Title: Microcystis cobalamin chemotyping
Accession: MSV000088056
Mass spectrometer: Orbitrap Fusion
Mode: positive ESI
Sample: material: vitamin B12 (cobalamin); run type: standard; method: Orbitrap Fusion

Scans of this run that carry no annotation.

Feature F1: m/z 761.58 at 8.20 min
#m/e INTENSITY
184.07 100
185.08 24
761.58 17
186.08 12
355.07 5
356.07 4

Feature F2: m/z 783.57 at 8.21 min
#m/e INTENSITY
184.07 100
783.57 18
185.08 13

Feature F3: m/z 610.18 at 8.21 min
#m/e INTENSITY
355.07 100
239.09 30
299.06 26
285.01 23
91.06 13
73.05 11
167.06 10
415.04 7
419.00 7
221.08 6
373.08 5
149.04 4
344.98 4

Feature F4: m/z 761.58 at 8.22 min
#m/e INTENSITY
184.07 100
185.08 23
761.58 17
186.08 13
355.07 5
356.07 4

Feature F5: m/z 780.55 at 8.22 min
#m/e INTENSITY
780.55 100
597.49 87
721.48 67
146.98 36
575.50 22
184.07 7
465.24 3
591.54 3

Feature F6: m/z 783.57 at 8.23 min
#m/e INTENSITY
184.07 100
783.57 18
185.08 13

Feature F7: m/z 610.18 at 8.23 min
#m/e INTENSITY
355.07 100
239.09 31
299.06 25
285.01 22
91.06 14
73.05 12
167.06 11
415.04 7
419.00 7
221.08 6
149.04 5
373.08 5
400.98 3
344.98 3

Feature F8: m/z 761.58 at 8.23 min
#m/e INTENSITY
184.07 100
185.08 23
761.58 17
186.08 13
355.07 5
356.07 4

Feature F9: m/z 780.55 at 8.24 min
#m/e INTENSITY
780.55 100
597.49 87
721.48 66
146.98 37
575.50 24
184.07 7
465.24 4

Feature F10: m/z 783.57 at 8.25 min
#m/e INTENSITY
184.07 100
783.57 18
185.08 12

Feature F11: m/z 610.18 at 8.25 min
#m/e INTENSITY
355.07 100
239.09 30
299.06 26
285.01 24
91.06 14
73.05 12
167.06 10
419.00 8
415.04 7
221.08 7
373.08 5
149.04 5
344.98 4
400.98 3

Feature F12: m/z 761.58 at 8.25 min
#m/e INTENSITY
184.07 100
185.08 25
761.58 18
186.08 13
355.07 5
356.07 5
